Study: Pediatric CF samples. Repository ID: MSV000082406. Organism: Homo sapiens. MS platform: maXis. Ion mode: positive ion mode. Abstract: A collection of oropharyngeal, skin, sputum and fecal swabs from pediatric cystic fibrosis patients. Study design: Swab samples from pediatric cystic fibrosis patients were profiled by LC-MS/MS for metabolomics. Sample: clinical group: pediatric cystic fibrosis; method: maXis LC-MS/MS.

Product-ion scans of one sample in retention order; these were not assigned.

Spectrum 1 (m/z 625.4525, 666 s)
99.079 = 9 / 115.077 = 15 / 117.088 = 18 / 135.100 = 19 / 175.134 = 17 / 211.091 = 12 / 213.166 = 15 / 215.137 = 13 / 233.173 = 29 / 234.179 = 11 / 244.165 = 14 / 273.181 = 10 / 291.215 = 15 / 313.200 = 15 / 325.206 = 12 / 342.221 = 10 / 350.262 = 12 / 367.264 = 15 / 387.230 = 11 / 389.254 = 45 / 395.374 = 11 / 429.283 = 17 / 445.282 = 16 / 447.285 = 33 / 448.296 = 13 / 467.308 = 16 / 487.326 = 19 / 503.325 = 24 / 505.329 = 37 / 554.378 = 11 / 563.370 = 54 / 563.467 = 12 / 621.410 = 31 / 622.414 = 22 / 623.461 = 100 / 623.538 = 20

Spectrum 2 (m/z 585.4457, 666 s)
95.051 = 7 / 99.080 = 5 / 109.104 = 6 / 111.080 = 4 / 115.055 = 6 / 119.082 = 5 / 129.058 = 4 / 151.111 = 8 / 153.130 = 4 / 157.096 = 6 / 159.119 = 4 / 175.010 = 7 / 202.132 = 4 / 209.117 = 4 / 247.094 = 3 / 247.208 = 4 / 248.241 = 4 / 257.148 = 4 / 261.156 = 4 / 264.234 = 4 / 265.181 = 4 / 275.158 = 7 / 299.162 = 8 / 301.177 = 100 / 302.178 = 10 / 303.174 = 4 / 305.166 = 13 / 319.186 = 5 / 329.206 = 5 / 330.221 = 7 / 331.264 = 3 / 333.197 = 5 / 336.328 = 4 / 411.360 = 5 / 583.450 = 12 / 585.443 = 45

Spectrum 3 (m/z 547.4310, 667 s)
97.064 = 7 / 121.104 = 9 / 127.072 = 8 / 149.132 = 6 / 199.171 = 21 / 200.177 = 6 / 207.142 = 11 / 233.086 = 8 / 233.119 = 13 / 235.098 = 6 / 235.129 = 100 / 236.140 = 5 / 237.128 = 6 / 249.145 = 6 / 261.148 = 10 / 284.269 = 6 / 291.227 = 6 / 315.271 = 7 / 319.224 = 6 / 337.109 = 17 / 345.228 = 5 / 483.459 = 7 / 489.394 = 7 / 530.425 = 5 / 545.412 = 22 / 547.434 = 64

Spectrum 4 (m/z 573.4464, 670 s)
109.102 = 4 / 121.103 = 6 / 129.061 = 8 / 135.113 = 4 / 145.104 = 7 / 149.132 = 4 / 163.147 = 5 / 171.116 = 4 / 173.128 = 4 / 187.175 = 4 / 205.089 = 5 / 221.143 = 5 / 260.092 = 4 / 261.105 = 14 / 261.145 = 93 / 262.148 = 24 / 264.266 = 5 / 275.158 = 5 / 289.180 = 16 / 304.922 = 5 / 309.282 = 4 / 337.102 = 34 / 338.116 = 6 / 353.321 = 4 / 365.141 = 10 / 395.360 = 4 / 403.081 = 4 / 411.361 = 100 / 412.366 = 25 / 436.372 = 4 / 455.347 = 4 / 477.354 = 5 / 517.221 = 4 / 571.431 = 13 / 571.515 = 5 / 573.447 = 67

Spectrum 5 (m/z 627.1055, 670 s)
115.078 = 20 / 117.091 = 32 / 157.119 = 21 / 175.135 = 83 / 186.125 = 35 / 215.143 = 28 / 233.172 = 97 / 234.182 = 17 / 244.163 = 23 / 273.186 = 22 / 291.214 = 29 / 307.264 = 28 / 313.199 = 33 / 331.212 = 30 / 351.220 = 23 / 387.227 = 18 / 389.249 = 84 / 409.262 = 47 / 438.286 = 38 / 445.275 = 22 / 447.292 = 100 / 448.288 = 18 / 467.309 = 37 / 467.809 = 25 / 496.332 = 25 / 503.317 = 29 / 505.334 = 98 / 506.334 = 19 / 561.363 = 24 / 563.375 = 75 / 564.388 = 17 / 619.407 = 15 / 621.418 = 80 / 622.416 = 15 / 624.459 = 28 / 625.461 = 21

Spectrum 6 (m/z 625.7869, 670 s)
115.073 = 24 / 117.091 = 100 / 157.123 = 32 / 175.133 = 87 / 186.122 = 58 / 211.096 = 35 / 215.143 = 19 / 233.175 = 98 / 244.163 = 18 / 273.182 = 33 / 291.217 = 42 / 302.206 = 25 / 313.200 = 25 / 331.213 = 28 / 342.718 = 18 / 380.746 = 18 / 387.233 = 17 / 389.245 = 67 / 409.267 = 26 / 438.287 = 28 / 445.283 = 26 / 447.290 = 81 / 448.296 = 31 / 496.331 = 22 / 503.326 = 17 / 505.332 = 74 / 506.333 = 24 / 563.378 = 60 / 564.385 = 24 / 603.409 = 22 / 619.394 = 16 / 621.411 = 74 / 622.424 = 22 / 623.469 = 71

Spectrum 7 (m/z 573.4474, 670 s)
105.072 = 4 / 107.052 = 4 / 135.118 = 4 / 137.129 = 4 / 157.099 = 8 / 250.190 = 3 / 255.218 = 3 / 260.247 = 3 / 261.109 = 16 / 261.145 = 100 / 262.108 = 3 / 262.148 = 23 / 263.155 = 4 / 265.253 = 3 / 269.243 = 5 / 272.205 = 4 / 289.175 = 14 / 289.211 = 4 / 290.181 = 3 / 301.216 = 4 / 303.197 = 3 / 317.208 = 3 / 337.106 = 11 / 365.136 = 3 / 394.347 = 3 / 411.363 = 80 / 411.439 = 3 / 412.358 = 28 / 413.363 = 13 / 413.411 = 3 / 477.361 = 3 / 478.020 = 3 / 524.308 = 3 / 527.401 = 4 / 529.397 = 4 / 573.450 = 37

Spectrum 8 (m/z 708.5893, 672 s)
95.081 = 4 / 109.103 = 3 / 111.116 = 4 / 117.089 = 3 / 137.092 = 6 / 147.114 = 3 / 179.070 = 3 / 207.134 = 4 / 227.162 = 4 / 227.199 = 100 / 228.198 = 13 / 279.207 = 3 / 284.263 = 3 / 298.136 = 3 / 299.229 = 4 / 309.278 = 3 / 310.283 = 4 / 312.296 = 4 / 359.277 = 5 / 364.661 = 3 / 365.134 = 89 / 366.136 = 23 / 367.136 = 6 / 382.371 = 3 / 419.369 = 3 / 425.242 = 3 / 427.250 = 4 / 428.303 = 3 / 620.453 = 3 / 622.415 = 3 / 649.487 = 3 / 705.213 = 4 / 705.499 = 5 / 705.562 = 6 / 706.508 = 3 / 708.581 = 95

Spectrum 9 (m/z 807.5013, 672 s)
109.101 = 1 / 113.064 = 1 / 121.047 = 1 / 127.148 = 1 / 133.089 = 1 / 146.094 = 1 / 151.110 = 2 / 153.107 = 1 / 211.129 = 1 / 283.226 = 2 / 283.262 = 10 / 307.261 = 1 / 308.269 = 1 / 309.273 = 1 / 310.280 = 1 / 324.252 = 1 / 325.272 = 3 / 337.100 = 30 / 338.108 = 7 / 339.104 = 1 / 381.257 = 4 / 382.269 = 2 / 493.383 = 100 / 493.592 = 1 / 494.387 = 39 / 495.388 = 6 / 496.391 = 1 / 744.486 = 1 / 748.547 = 2 / 749.574 = 2 / 803.563 = 2 / 804.498 = 2 / 804.591 = 2 / 805.198 = 1 / 805.553 = 1 / 805.624 = 2

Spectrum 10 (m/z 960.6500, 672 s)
145.055 = 3 / 158.964 = 3 / 161.123 = 2 / 233.178 = 2 / 265.168 = 2 / 267.112 = 4 / 273.214 = 3 / 289.142 = 2 / 293.216 = 3 / 295.188 = 2 / 396.384 = 2 / 399.707 = 3 / 411.297 = 3 / 442.385 = 2 / 466.311 = 3 / 493.385 = 100 / 494.387 = 15 / 513.401 = 7 / 514.391 = 3 / 557.407 = 7 / 603.429 = 2 / 612.470 = 2 / 617.443 = 3 / 629.754 = 3 / 640.421 = 4 / 646.457 = 3 / 816.656 = 2 / 854.475 = 2 / 931.644 = 4 / 932.162 = 6 / 933.134 = 2 / 957.688 = 15 / 957.772 = 2 / 958.179 = 12 / 958.670 = 14 / 960.651 = 17

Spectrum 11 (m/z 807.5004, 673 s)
283.263 = 3 / 309.276 = 2 / 323.261 = 1 / 337.104 = 36 / 338.108 = 5 / 381.261 = 5 / 493.384 = 100 / 494.387 = 34 / 495.390 = 5 / 803.551 = 1

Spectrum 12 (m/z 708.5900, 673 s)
99.117 = 2 / 133.084 = 4 / 137.097 = 3 / 149.099 = 2 / 157.084 = 2 / 167.104 = 2 / 197.132 = 2 / 203.156 = 2 / 203.215 = 2 / 215.146 = 3 / 221.113 = 3 / 226.946 = 2 / 227.199 = 100 / 228.203 = 11 / 229.201 = 4 / 258.012 = 2 / 267.151 = 2 / 300.291 = 2 / 309.273 = 2 / 311.293 = 6 / 312.296 = 6 / 313.210 = 3 / 337.098 = 3 / 365.133 = 83 / 366.136 = 8 / 367.148 = 4 / 401.281 = 2 / 438.783 = 2 / 495.397 = 2 / 525.347 = 3 / 589.388 = 4 / 690.566 = 2 / 705.520 = 9 / 705.633 = 3 / 706.491 = 3 / 708.582 = 82
